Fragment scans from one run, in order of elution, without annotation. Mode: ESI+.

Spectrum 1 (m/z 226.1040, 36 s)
25-100%: m/z 126.054, 207.097
0-25%: m/z 108.042, 111.064, 127.056, 154.041, 156.078, 161.065, 163.005, 168.070, 176.980, 179.958, 183.080, 186.067, 195.056, 208.098, 209.087, 209.127, 209.152, 210.075, 212.096

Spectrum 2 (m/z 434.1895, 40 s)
25-100%: m/z 434.192
0-25%: m/z 128.091, 152.986, 155.116, 159.045, 160.136, 169.096, 171.005, 180.084, 197.010, 198.126, 202.078, 206.050, 215.083, 257.199, 262.973, 263.034, 265.979, 277.984, 282.145, 302.069, 312.105, 321.056, 334.979, 358.198, 375.090, 392.182, 415.242

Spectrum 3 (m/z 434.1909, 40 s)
25-100%: m/z 434.188
0-25%: m/z 123.045, 140.096, 162.029, 169.102, 192.064, 195.083, 197.070, 198.086, 199.949, 229.053, 232.116, 234.051, 237.185, 247.135, 272.136, 275.113, 306.145, 316.110, 320.022, 330.006, 357.152, 367.340, 380.188, 390.011, 393.676, 431.166, 432.195

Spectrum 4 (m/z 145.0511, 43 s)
25-100%: m/z 84.081, 94.010, 99.044, 113.028, 114.031, 126.039, 127.074, 145.048

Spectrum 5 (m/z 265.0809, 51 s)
25-100%: m/z 120.079, 122.070, 166.084
0-25%: m/z 81.045, 86.097, 95.083, 100.076, 103.048, 105.050, 107.081, 120.046, 123.079, 144.025, 144.050, 148.074, 156.966, 167.087, 190.055, 192.997, 218.134, 227.918, 237.024

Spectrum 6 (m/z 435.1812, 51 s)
25-100%: m/z 100.076, 120.080, 127.064, 129.137, 147.169, 152.092, 160.065, 166.092, 169.097, 170.103, 202.064, 235.243, 239.186, 241.176, 247.001, 249.137, 251.056, 254.094, 269.087, 271.092, 273.090, 323.152, 343.128, 347.165, 376.983, 377.051, 404.164, 418.174

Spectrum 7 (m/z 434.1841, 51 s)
25-100%: m/z 434.190
0-25%: m/z 84.081, 127.085, 129.108, 148.015, 153.036, 166.087, 169.096, 182.131, 194.048, 208.979, 226.959, 228.979, 230.127, 261.045, 271.078, 274.144, 294.933, 297.036, 304.183, 308.134, 323.160, 331.210, 368.232, 374.181, 415.161, 417.481, 425.098

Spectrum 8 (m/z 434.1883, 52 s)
25-100%: m/z 434.188
0-25%: m/z 120.081, 131.072, 145.017, 153.041, 159.056, 169.099, 170.100, 173.075, 219.078, 231.023, 237.057, 240.054, 240.142, 267.079, 272.050, 283.266, 284.795, 306.137, 317.299, 326.217, 331.040, 346.061, 372.083, 376.058, 389.135, 393.185, 417.165

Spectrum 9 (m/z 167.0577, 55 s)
25-100%: m/z 120.080
0-25%: m/z 121.084, 167.056

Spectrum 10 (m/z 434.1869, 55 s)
25-100%: m/z 434.187
0-25%: m/z 114.121, 120.083, 128.090, 145.037, 148.962, 155.124, 159.054, 171.146, 198.161, 201.060, 203.078, 208.210, 212.032, 236.027, 240.123, 278.101, 285.947, 289.169, 320.175, 324.163, 328.975, 340.011, 345.046, 365.025, 387.239, 417.170, 432.204

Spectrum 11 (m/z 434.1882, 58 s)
25-100%: m/z 434.190
0-25%: m/z 127.089, 133.083, 146.161, 159.053, 169.096, 170.100, 173.041, 199.161, 235.066, 257.207, 272.141, 273.145, 289.093, 290.122, 292.188, 311.946, 348.131, 352.034, 381.034, 392.175, 393.174, 404.180, 406.172, 407.206, 409.049, 417.257, 427.395

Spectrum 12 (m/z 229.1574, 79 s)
25-100%: m/z 119.047, 129.100, 136.950, 145.956, 147.062, 151.009, 151.046, 163.927, 167.920, 181.949, 182.081, 182.123, 182.952, 194.042, 210.078, 216.144, 218.030, 229.158
0-25%: m/z 186.957

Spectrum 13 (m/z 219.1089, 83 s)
25-100%: m/z 167.023, 217.103, 219.109
0-25%: m/z 112.991, 148.015, 149.081, 154.937, 165.094, 174.089, 176.060, 200.929, 207.050, 209.043, 209.092

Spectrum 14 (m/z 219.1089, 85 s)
25-100%: m/z 217.104
0-25%: m/z 114.966, 127.031, 130.052, 148.059, 163.026, 181.016, 186.077, 194.938, 195.016, 200.093, 201.040, 210.070

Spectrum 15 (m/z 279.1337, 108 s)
25-100%: m/z 116.069, 136.073, 262.110, 279.137
0-25%: m/z 97.931, 104.044, 107.972, 113.964, 114.057, 115.059, 116.019, 121.065, 123.098, 130.067, 133.102, 135.044, 136.134, 149.073, 171.070, 175.031, 177.004, 181.082, 198.093, 204.032, 219.103, 240.029, 260.051, 270.064

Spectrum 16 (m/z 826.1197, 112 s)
25-100%: m/z 622.028
0-25%: m/z 188.070, 189.070, 205.098, 206.102, 285.956, 289.938, 354.018, 477.991, 500.699, 534.042, 539.998, 541.007, 560.024, 623.038

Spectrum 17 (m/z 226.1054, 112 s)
25-100%: m/z 126.054, 207.113, 226.105
0-25%: m/z 121.064, 126.023, 133.104, 134.057, 152.076, 166.059, 167.909, 172.992, 180.023, 182.049, 187.169, 191.082, 202.059, 204.967, 207.033, 208.104, 211.014

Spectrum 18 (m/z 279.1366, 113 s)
25-100%: m/z 116.070, 136.074
0-25%: m/z 84.955, 94.046, 114.050, 118.056, 118.087, 120.087, 121.062, 134.099, 137.077, 147.050, 177.096, 178.067, 181.087, 191.106, 195.018, 198.950, 200.075, 226.054, 227.091, 235.018, 247.080, 259.091, 259.113, 262.108, 274.878, 277.122

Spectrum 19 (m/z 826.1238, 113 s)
25-100%: m/z 622.030
0-25%: m/z 188.071, 205.098, 206.096, 544.108, 558.016, 622.958, 623.031, 624.042, 628.234

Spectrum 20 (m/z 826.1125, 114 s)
25-100%: m/z 188.072, 205.095, 622.030
0-25%: m/z 189.076, 206.099, 212.909, 267.943, 288.903, 332.938, 456.006, 475.996, 477.983, 512.020, 537.170, 540.007, 602.062, 623.030

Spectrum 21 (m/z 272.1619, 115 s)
25-100%: m/z 116.071, 129.101, 157.098
0-25%: m/z 110.069, 114.089, 117.072, 119.073, 130.076, 130.124, 140.987, 153.069, 187.042, 188.071, 204.027, 207.099, 214.118, 215.083, 217.150, 226.183, 237.067, 237.108, 249.050, 255.112, 264.919

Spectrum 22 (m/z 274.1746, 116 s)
25-100%: m/z 116.071, 129.101, 157.096, 236.055
0-25%: m/z 86.095, 110.072, 117.075, 118.087, 130.103, 131.002, 132.097, 134.990, 158.102, 159.105, 173.086, 179.092, 183.114, 202.149, 204.031, 205.132, 214.085, 216.981, 229.930, 230.114, 233.917, 239.045, 274.176

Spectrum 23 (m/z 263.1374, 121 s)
25-100%: m/z 261.130
0-25%: m/z 122.070, 144.049

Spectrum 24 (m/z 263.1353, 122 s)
25-100%: m/z 261.130
0-25%: m/z 263.137

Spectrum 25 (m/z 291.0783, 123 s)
25-100%: m/z 289.090, 291.080
0-25%: m/z 94.064, 100.992, 116.965, 145.104, 149.023, 156.078, 173.071, 177.046, 183.051, 187.082, 195.053, 205.044, 213.073, 218.115, 220.091, 221.072, 225.088, 228.106, 231.063, 232.081, 247.112, 255.130, 266.104, 273.119, 275.108, 289.174

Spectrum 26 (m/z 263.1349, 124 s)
25-100%: m/z 261.131
0-25%: m/z 263.136

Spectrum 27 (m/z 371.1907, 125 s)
25-100%: m/z 371.193
0-25%: m/z 138.089, 140.094, 147.072, 157.102, 162.088, 166.053, 172.105, 178.996, 183.049, 190.032, 223.110, 225.121, 227.086, 251.121, 252.049, 261.129, 273.078, 275.098, 297.043, 304.188, 325.972, 327.034, 328.127, 329.120, 353.177, 354.123, 367.160

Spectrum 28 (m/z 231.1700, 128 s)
25-100%: m/z 116.076, 231.168
0-25%: m/z 86.097, 87.100, 117.074, 118.066, 122.065, 127.090, 132.102, 137.050, 142.110, 146.074, 147.111, 151.075, 154.059, 155.036, 158.089, 159.083, 191.968, 197.073, 199.115, 201.132, 209.132, 212.163, 214.101, 214.153, 215.093, 223.014

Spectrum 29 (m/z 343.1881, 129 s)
25-100%: m/z 343.187
0-25%: m/z 80.058, 169.084, 174.091, 182.172, 189.054, 190.071, 204.060, 209.054, 209.954, 223.040, 235.098, 237.101, 242.082, 243.132, 251.135, 262.134, 272.092, 277.030, 280.124, 281.064, 283.090, 296.196, 303.184, 309.143, 323.173, 329.052, 341.164

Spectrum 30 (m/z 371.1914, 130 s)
25-100%: m/z 371.195
0-25%: m/z 81.044, 95.086, 101.057, 129.066, 133.095, 146.094, 158.058, 163.087, 166.052, 166.080, 170.098, 171.092, 179.093, 182.090, 219.087, 223.092, 238.103, 239.119, 251.153, 271.137, 290.047, 290.073, 335.173, 353.104, 355.207, 359.056, 369.133

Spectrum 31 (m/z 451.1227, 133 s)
25-100%: m/z 451.122
0-25%: m/z 142.934, 144.079, 145.161, 162.094, 198.037, 199.098, 220.070, 229.090, 277.056, 281.154, 283.115, 299.089, 317.101, 322.108, 327.087, 331.170, 332.169, 339.908, 371.164, 379.181, 389.272, 390.035, 404.017, 407.174, 421.166, 449.135, 449.198

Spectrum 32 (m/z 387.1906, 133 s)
25-100%: m/z 297.154, 387.185
0-25%: m/z 130.082, 134.087, 159.094, 170.059, 172.075, 183.064, 197.061, 207.108, 210.109, 211.041, 211.114, 215.140, 238.101, 239.144, 245.934, 310.166, 317.040, 340.107, 341.182, 348.985, 351.104, 361.822, 367.133, 367.334, 380.061, 385.172

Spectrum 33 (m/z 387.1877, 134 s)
25-100%: m/z 387.186
0-25%: m/z 97.028, 130.060, 160.076, 161.065, 176.034, 177.081, 192.032, 199.099, 199.999, 201.089, 207.094, 215.023, 216.108, 220.036, 225.138, 231.103, 242.065, 251.115, 262.139, 276.160, 279.148, 282.043, 283.272, 284.066, 288.073, 297.164, 385.188

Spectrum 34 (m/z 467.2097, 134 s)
25-100%: m/z 465.139, 467.212
0-25%: m/z 125.058, 159.070, 160.060, 169.098, 194.099, 199.033, 213.116, 247.131, 248.918, 268.091, 270.014, 277.185, 283.185, 285.053, 296.079, 305.159, 311.119, 316.049, 359.101, 361.160, 373.031, 391.382, 407.233, 420.112, 434.153, 460.685

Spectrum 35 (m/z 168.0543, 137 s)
25-100%: m/z 168.055
0-25%: m/z 82.016, 100.026, 111.082, 116.966, 117.042, 122.042, 122.058, 125.984, 126.043, 127.975, 135.050, 136.976, 143.996, 145.019, 146.048, 147.045, 148.057, 155.048, 163.026

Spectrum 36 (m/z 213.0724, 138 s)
25-100%: m/z 213.074
0-25%: m/z 96.045, 107.050, 143.036, 146.042, 149.940, 151.093, 152.039, 154.124, 155.051, 168.081, 168.105, 177.077, 178.044, 185.027, 189.075, 202.043, 202.923

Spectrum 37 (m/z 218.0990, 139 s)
25-100%: m/z 161.068, 170.070
0-25%: m/z 84.961, 87.079, 112.024, 113.032, 120.979, 121.098, 122.041, 122.127, 128.994, 130.065, 137.049, 141.042, 143.039, 149.012, 152.058, 153.023, 157.009, 160.076, 162.068, 168.055, 170.035, 177.053, 179.020, 179.059, 195.126, 207.053

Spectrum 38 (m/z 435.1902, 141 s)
25-100%: m/z 207.053, 229.112, 293.128, 303.110, 321.121, 339.131
0-25%: m/z 137.081, 161.046, 171.032, 179.055, 189.044, 197.073, 225.061, 235.049, 239.187, 243.071, 247.121, 257.111, 275.108, 311.150, 312.119, 322.127, 323.111, 340.137, 358.664, 362.110, 417.183, 418.178

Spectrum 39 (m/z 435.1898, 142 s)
25-100%: m/z 189.043, 207.055, 225.062, 275.115, 293.130, 303.110, 321.124, 339.134
0-25%: m/z 95.089, 134.922, 143.036, 161.049, 171.033, 179.059, 180.079, 226.071, 229.112, 247.116, 249.079, 253.065, 257.099, 305.154, 322.134, 380.218, 417.180, 433.051, 433.165, 433.231

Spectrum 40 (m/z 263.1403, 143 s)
25-100%: m/z 116.069, 120.081, 263.138
0-25%: m/z 86.097, 98.062, 116.044, 121.084, 122.069, 130.094, 141.058, 151.090, 167.018, 176.088, 182.928, 183.079, 194.030, 197.052, 198.111, 205.078, 206.103, 207.050, 244.153, 246.073, 253.060, 258.058, 261.134

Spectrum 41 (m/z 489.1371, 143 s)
25-100%: m/z 393.208, 394.210, 409.177, 489.131
0-25%: m/z 86.094, 123.022, 136.074, 153.084, 159.063, 160.060, 188.100, 203.035, 207.053, 251.081, 259.084, 269.129, 277.096, 318.169, 327.214, 331.976, 358.199, 362.127, 407.188, 410.169, 423.209, 431.223, 457.164, 487.197

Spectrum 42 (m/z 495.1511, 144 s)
25-100%: m/z 495.148
0-25%: m/z 81.034, 102.053, 124.999, 144.070, 149.037, 185.044, 197.998, 206.063, 249.105, 256.097, 261.038, 266.084, 273.026, 287.146, 308.136, 338.797, 361.103, 371.071, 375.200, 391.040, 395.256, 398.116, 421.101, 478.149, 493.125, 493.174, 493.222

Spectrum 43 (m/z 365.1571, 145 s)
25-100%: m/z 363.162, 365.157

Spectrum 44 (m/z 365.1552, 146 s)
25-100%: m/z 363.163, 365.157
0-25%: m/z 305.158

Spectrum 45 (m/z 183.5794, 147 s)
25-100%: m/z 139.053, 161.065
0-25%: m/z 113.034, 119.001, 126.045, 135.048, 145.017, 148.059, 159.970, 163.027, 181.038

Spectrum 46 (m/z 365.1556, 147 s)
25-100%: m/z 363.162
0-25%: m/z 305.157, 365.159

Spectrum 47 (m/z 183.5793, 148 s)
25-100%: m/z 161.065
0-25%: m/z 82.980, 100.989, 119.002, 126.042, 139.050, 145.017, 148.058, 163.027, 181.041

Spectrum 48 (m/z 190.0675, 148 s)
25-100%: m/z 161.067, 190.068
0-25%: m/z 100.076, 104.031, 112.991, 137.964, 139.048, 139.983, 143.002, 145.018, 147.033, 148.055, 150.968, 152.016, 155.045, 163.026, 164.032, 167.974, 168.048, 169.033, 177.046, 181.037

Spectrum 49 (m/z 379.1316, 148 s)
25-100%: m/z 377.140, 379.134
0-25%: m/z 145.014, 163.028, 207.053, 233.070, 251.082, 261.129, 277.099, 319.138, 321.125, 377.100

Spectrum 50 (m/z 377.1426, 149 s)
25-100%: m/z 377.144
0-25%: m/z 95.090, 117.064, 136.074, 145.017, 153.036, 173.999, 193.027, 194.081, 196.979, 200.093, 216.118, 217.109, 240.123, 247.070, 273.100, 277.093, 283.018, 291.037, 319.136, 320.135, 323.194, 325.110, 331.133, 346.143, 356.027, 359.215, 375.161

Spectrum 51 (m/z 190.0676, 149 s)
25-100%: m/z 161.064, 190.068
0-25%: m/z 98.045, 118.048, 120.947, 131.999, 133.985, 139.051, 148.058, 152.058, 161.943, 163.024, 166.980, 168.054, 173.122, 175.024, 180.925

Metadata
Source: Homo sapiens
Mass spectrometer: maXis impact HD
Extract: 90% ethanol-water
Method: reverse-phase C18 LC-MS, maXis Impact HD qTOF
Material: stool (fecal swab)
Data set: American Gut Phase 1 - Metabolomics
